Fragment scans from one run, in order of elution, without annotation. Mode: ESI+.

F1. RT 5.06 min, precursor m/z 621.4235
57.0706	44
74.0971	999
89.0601	39
147.1857	86
183.1624	490
185.1595	114

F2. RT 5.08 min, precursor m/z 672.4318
59.0497	210
74.0971	999
80.9485	53
118.9197	52
128.8473	46
147.1856	58
183.1630	321
463.3445	58
535.8239	54
672.4325	945

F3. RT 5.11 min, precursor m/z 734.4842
59.0499	29
74.0971	999
75.1006	22
80.9483	31
147.1855	121
183.1625	457
184.1658	33
185.1594	487
218.8754	84
294.2255	37
303.3180	22

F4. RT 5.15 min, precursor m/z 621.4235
74.0971	999
147.1858	89
183.1624	425
185.1594	104

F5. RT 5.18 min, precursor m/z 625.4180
74.0971	999
75.1005	24
147.1854	85
183.1622	240
185.1593	315
201.2499	23
267.8355	21
303.3198	60
606.9604	22

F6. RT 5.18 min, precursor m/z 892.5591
74.0970	879
75.1005	32
147.1852	103
183.1624	999
185.1598	112
292.2279	118
363.7443	33
401.2946	259
403.2908	109
607.4229	34
715.4633	35
739.5031	61

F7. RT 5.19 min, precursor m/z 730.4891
74.0970	999
147.1857	136
183.1623	897
185.1593	169
219.2622	28
292.2274	38
294.2262	23
401.2937	23
403.2898	21

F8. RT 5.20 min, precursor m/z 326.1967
57.0704	29
80.9486	43
137.0085	24
153.0034	143
155.0190	181
171.0139	999
194.0300	43
219.0876	32
221.1025	156
237.0972	382
260.1134	25
303.1805	232

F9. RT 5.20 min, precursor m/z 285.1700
137.0085	22
153.0034	111
155.0192	204
171.0141	999
194.0303	53
221.1031	62
237.0975	162

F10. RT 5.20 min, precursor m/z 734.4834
59.0500	30
74.0971	999
75.1003	24
80.9486	28
82.9453	29
89.0603	29
108.9655	24
147.1859	190
153.0176	22
183.1624	630
184.1655	49
185.1593	560
186.1613	27
294.2264	42
303.3218	33

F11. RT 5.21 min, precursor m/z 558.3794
57.0706	107
74.0971	999
133.1013	110
149.0963	22

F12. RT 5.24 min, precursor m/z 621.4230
74.0971	999
147.1857	117
183.1624	560
185.1594	125
218.0396	29
621.4144	40

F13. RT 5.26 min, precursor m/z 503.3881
56.0502	206
57.0706	165
59.0498	155
74.0243	225
74.0971	999
75.0269	147
80.9488	64
102.0557	52
149.0271	81
166.0535	808
212.7944	59
233.9657	54
303.3378	105
320.2944	96
366.1115	56
366.2997	600
408.8939	55

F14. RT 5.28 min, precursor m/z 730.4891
74.0971	999
147.1856	141
183.1624	851
185.1594	157
292.2284	42
401.2937	22

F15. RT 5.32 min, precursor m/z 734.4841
59.0499	52
74.0971	999
75.1002	26
80.9483	25
147.1857	137
183.1624	529
184.1655	41
185.1594	495
294.2244	42

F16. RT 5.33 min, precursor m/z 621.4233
59.0499	26
74.0971	999
147.1856	86
183.1624	505
185.1594	127
621.4148	74

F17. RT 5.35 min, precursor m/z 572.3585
57.0707	89
59.0499	173
74.0971	999
89.0600	20
95.0493	32
117.0915	27
132.0551	194
134.0522	138
147.0802	39
183.1619	27
243.1177	22

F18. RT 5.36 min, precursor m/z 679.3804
74.0971	579
96.0787	79
132.0552	999
134.0524	205
147.1856	42
183.1624	203
185.1592	39
205.1441	152
207.1411	20
241.1204	170
243.1177	63
350.1860	91
352.1842	85

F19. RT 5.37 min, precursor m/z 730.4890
74.0971	999
147.1858	132
183.1624	880
185.1595	169
292.2279	49
294.2244	21
403.2930	24

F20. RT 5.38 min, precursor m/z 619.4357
74.0971	231
147.1857	21
154.8524	9
183.1624	132
437.2357	13
619.4388	999

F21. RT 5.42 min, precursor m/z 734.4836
74.0971	999
75.1004	36
147.1857	113
183.1624	422
184.1663	23
185.1593	421
294.2245	31

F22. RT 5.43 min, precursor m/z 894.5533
74.0971	908
147.1857	196
183.1624	999
184.1668	29
185.1590	359
218.2164	40
218.2411	120
292.2274	79
294.2246	57
303.3208	27
397.9587	23
401.2935	201
403.2919	278
405.2856	56
534.3708	27
765.3343	21

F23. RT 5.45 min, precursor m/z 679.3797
59.0497	22
74.0971	571
96.0787	67
132.0553	999
134.0524	175
147.1853	41
183.1626	242
185.1599	50
205.1444	158
207.1413	43
221.0850	31
241.1210	164
243.1173	70
350.1864	95
352.1848	84

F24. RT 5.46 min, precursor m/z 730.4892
74.0971	999
147.1857	135
183.1624	863
185.1594	172
292.2279	39
294.2247	22
401.2929	21
403.2919	21

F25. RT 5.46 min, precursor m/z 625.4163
59.0499	93
74.0971	999
75.1002	25
117.0909	22
147.1857	92
183.1625	249
185.1594	371
241.1579	41

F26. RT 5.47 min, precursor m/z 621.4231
74.0971	999
147.1857	100
183.1624	505
185.1593	123

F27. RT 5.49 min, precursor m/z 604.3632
57.0706	127
59.0499	78
74.0971	999
80.9484	159
119.0859	426
133.0656	98
154.0525	66
198.8612	65
214.1832	68
437.6875	67
589.7900	60

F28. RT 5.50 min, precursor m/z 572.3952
57.0340	38
57.0705	61
59.0498	163
74.0971	999
96.0788	78
117.0910	28
132.0552	487
133.1014	90
134.0522	299
183.1626	57
185.1594	33
205.1438	38
207.1402	36
243.1173	32

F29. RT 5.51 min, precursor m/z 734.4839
74.0971	999
75.1005	24
147.1857	132
183.1625	543
184.1658	33
185.1594	522
294.2253	46
403.2913	22
405.2902	21

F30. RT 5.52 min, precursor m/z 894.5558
74.0971	839
147.1857	162
183.1624	999
184.1660	27
185.1594	320
292.2273	64
294.2248	56
401.2939	160
403.2914	253
405.2887	53

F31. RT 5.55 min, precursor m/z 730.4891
74.0971	999
147.1857	137
183.1624	845
185.1593	157
292.2281	39
294.2250	21
401.2935	22
403.2906	20

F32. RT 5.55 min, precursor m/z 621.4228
74.0971	999
147.1857	105
183.1624	534
185.1594	128

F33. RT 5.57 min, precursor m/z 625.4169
59.0499	37
74.0971	999
75.1004	40
147.1859	102
183.1626	274
184.1663	30
185.1594	417
218.1098	45

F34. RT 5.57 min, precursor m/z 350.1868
74.0971	999
96.0788	161
132.0552	625

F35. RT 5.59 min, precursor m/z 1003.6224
74.0971	617
126.9188	33
147.1853	160
183.1625	999
185.1590	244
260.1771	41
292.2289	54
294.2297	52
401.2939	310
402.2975	45
403.2917	333
405.2882	43
592.3812	42
786.6614	36
933.9082	37

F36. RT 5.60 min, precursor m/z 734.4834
74.0970	999
75.1006	23
147.1858	125
183.1624	568
184.1657	34
185.1593	528
186.1626	20
294.2250	43
403.2924	21
405.2903	23

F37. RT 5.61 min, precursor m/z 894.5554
74.0970	924
147.1857	167
183.1623	999
185.1594	310
292.2277	56
294.2242	46
401.2935	111
403.2906	164
405.2885	36

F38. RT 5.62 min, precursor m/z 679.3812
74.0970	570
96.0789	84
132.0552	999
134.0523	195
147.1855	42
183.1623	227
185.1594	52
205.1444	178
207.1419	36
241.1211	148
243.1186	70
350.1873	90
352.1855	70

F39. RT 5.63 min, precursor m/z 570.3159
74.0971	835
89.0602	74
96.0788	108
132.0552	999
133.0858	36
134.0522	250
147.1858	43
183.1625	133
185.1590	35
205.1442	118
207.1404	25
241.1209	58
243.1168	37

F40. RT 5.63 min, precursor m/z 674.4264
59.0498	42
74.0971	999
135.9370	35
147.1854	111
183.1622	821
185.1589	109
193.8912	42
303.3338	81
565.1372	35

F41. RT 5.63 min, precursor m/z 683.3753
74.0971	999
75.1003	57
96.0787	123
132.0552	871
134.0522	798
147.1857	57
183.1625	165
185.1594	134
205.1433	140
207.1412	97
218.1070	64
218.1334	79
241.1223	44
243.1177	151
245.1152	31
303.3260	37
352.1825	52
354.1808	83

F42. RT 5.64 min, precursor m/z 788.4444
59.0498	94
74.0971	999
75.1004	58
101.0599	101
132.0552	913
134.0519	121
147.1857	56
183.1624	393
184.1661	54
185.1595	179
186.1628	95
205.1431	146
241.1200	139
303.3182	55
350.1870	255
352.1826	127
404.2896	41

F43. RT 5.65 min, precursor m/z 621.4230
74.0971	999
147.1857	109
183.1624	502
185.1594	121

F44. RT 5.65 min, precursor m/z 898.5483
74.0971	999
132.0565	36
147.1859	179
150.9964	30
166.0802	28
183.1623	796
184.1666	63
185.1593	704
216.2016	28
294.2252	49
296.2261	29
303.3304	142
403.2905	183
404.2921	50
405.2869	196
686.5286	28
734.3276	30
760.8500	30

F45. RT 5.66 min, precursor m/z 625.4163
59.0497	21
74.0971	999
75.1001	24
147.1857	88
183.1625	209
185.1594	348

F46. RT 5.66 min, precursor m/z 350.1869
57.0705	22
74.0971	999
96.0789	150
132.0552	693
217.2338	107
217.2601	36
303.3118	22
303.3440	24

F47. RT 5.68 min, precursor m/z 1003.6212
74.0971	592
88.9912	34
147.1856	130
183.1626	999
185.1591	240
221.0393	161
292.2286	66
295.8636	48
303.3463	45
401.2945	334
403.2914	310
405.2910	64
951.8638	52

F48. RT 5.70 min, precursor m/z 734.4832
74.0971	999
75.1001	26
147.1856	133
183.1624	551
184.1658	35
185.1593	518
220.1378	20
294.2261	47
403.2921	20

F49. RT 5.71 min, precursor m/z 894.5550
74.0971	839
147.1855	162
183.1624	999
184.1655	30
185.1591	307
292.2281	63
294.2253	47
401.2933	152
403.2911	235
405.2892	46

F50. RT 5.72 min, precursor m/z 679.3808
57.0341	41
59.0498	230
74.0971	657
96.0788	87
101.0598	35
117.0909	42
132.0552	999
134.0524	209
147.1852	54
183.1628	226
185.1594	59
205.1440	145
207.1406	35
241.1205	121
243.1170	61
303.3289	35
350.1872	87
352.1835	71

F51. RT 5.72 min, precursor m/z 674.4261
53.0352	35
59.0499	138
74.0971	999
147.1857	123
151.8593	39
183.1626	803
185.1597	131
211.8859	37
303.3182	85
303.3527	42

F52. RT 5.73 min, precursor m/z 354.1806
57.0705	77
74.0971	999
89.9170	56
96.0786	129
132.0549	198
134.0522	439
255.7223	51
303.3272	101

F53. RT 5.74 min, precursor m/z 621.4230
74.0970	999
147.1857	95
183.1623	519
185.1593	137

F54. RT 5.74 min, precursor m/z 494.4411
57.0706	84
74.0970	999
217.2438	102
217.2692	414
221.9813	50
303.3376	81

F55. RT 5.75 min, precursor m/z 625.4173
74.0971	999
75.1002	34
147.1858	86
183.1625	257
185.1594	353

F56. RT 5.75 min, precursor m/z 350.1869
64.0166	21
74.0971	999
96.0789	202
132.0552	759
220.1466	23
220.1682	64

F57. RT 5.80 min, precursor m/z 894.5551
74.0623	31
74.0971	931
147.1858	204
183.1623	999
184.1662	39
185.1591	330
217.1478	29
267.0894	25
292.2269	74
294.2234	52
303.3195	69
401.2936	160
403.2920	213
405.2864	42
436.1398	30
592.1167	28

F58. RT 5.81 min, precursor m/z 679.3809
59.0499	137
74.0971	637
96.0789	94
101.0602	321
117.0916	31
132.0553	999
134.0524	195
147.1857	35
183.1623	192
185.1593	33
205.1444	176
207.1415	33
241.1212	125
243.1183	58
303.3187	30
350.1862	65
352.1817	71

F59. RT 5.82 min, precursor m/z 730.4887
59.0498	27
74.0970	999
147.1857	132
183.1623	833
185.1593	149
292.2282	41
294.2257	21
401.2949	21
403.2919	21

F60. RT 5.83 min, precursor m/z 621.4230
74.0970	999
147.1856	87
183.1623	480
185.1593	128

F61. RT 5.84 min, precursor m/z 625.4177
74.0971	999
75.1003	32
147.1858	82
183.1624	238
185.1594	325

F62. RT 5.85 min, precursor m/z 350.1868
74.0970	999
96.0787	165
132.0552	664
183.1616	21
303.3220	46

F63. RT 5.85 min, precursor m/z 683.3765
59.0498	177
67.0626	56
74.0971	999
96.0788	129
132.0553	813
134.0523	715
135.0565	62
147.1859	92
183.1618	159
185.1589	144
205.1449	105
207.1410	116
243.1172	229
303.3348	173
354.1809	144
360.9860	55
366.0694	53

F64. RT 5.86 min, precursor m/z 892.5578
74.0971	697
147.1857	155
183.1624	999
185.1593	127
292.2283	78
294.2267	35
303.3221	28
401.2939	242
403.2904	159

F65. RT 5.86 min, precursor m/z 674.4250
59.0496	48
74.0971	999
130.1456	33
147.1853	124
154.1326	33
173.0232	37
182.8297	36
183.1624	806
185.1591	189
303.3367	76
403.2898	38

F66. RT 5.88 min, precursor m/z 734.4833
74.0970	999
75.1003	31
147.1856	153
183.1624	513
184.1659	33
185.1592	470
294.2232	33
303.3209	33

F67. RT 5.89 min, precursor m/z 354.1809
62.0633	66
74.0971	999
75.9652	51
96.0789	149
132.0551	195
134.0519	406
155.1670	59
246.0948	56
303.3280	179

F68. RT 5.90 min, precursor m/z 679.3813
52.9137	20
74.0971	687
96.0787	88
104.1067	24
132.0552	999
134.0524	206
147.1861	34
183.1624	191
185.1599	43
205.1446	176
207.1424	43
241.1217	151
243.1171	39
259.1493	25
303.3251	54
350.1886	70
352.1840	65
500.9205	24

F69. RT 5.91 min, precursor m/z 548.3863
57.0705	88
74.0970	999
112.8943	38
180.9814	33
303.3395	60

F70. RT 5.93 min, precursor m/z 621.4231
74.0970	999
147.1856	95
183.1623	511
185.1593	131

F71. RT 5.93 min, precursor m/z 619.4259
74.0971	999
147.1857	102
183.1624	636
219.1832	26

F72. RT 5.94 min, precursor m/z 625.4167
57.0341	25
59.0498	176
74.0971	999
75.1004	26
147.1856	94
183.1624	259
185.1592	389
218.2269	66

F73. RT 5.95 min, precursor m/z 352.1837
74.0971	999
80.9483	46
90.9769	21
96.0789	152
132.0552	417
134.0523	231
303.3107	21
303.3427	38

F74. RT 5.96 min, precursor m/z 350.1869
64.0688	20
74.0971	999
96.0789	207
132.0552	596
136.0046	20
303.3369	25

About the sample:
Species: Bacillus subtilis
Study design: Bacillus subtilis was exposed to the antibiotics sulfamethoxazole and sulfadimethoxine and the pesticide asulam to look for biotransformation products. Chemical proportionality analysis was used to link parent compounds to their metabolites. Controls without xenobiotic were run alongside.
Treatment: asulam
Data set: ChemProp2-Xenobiotic Metabolism
Tags: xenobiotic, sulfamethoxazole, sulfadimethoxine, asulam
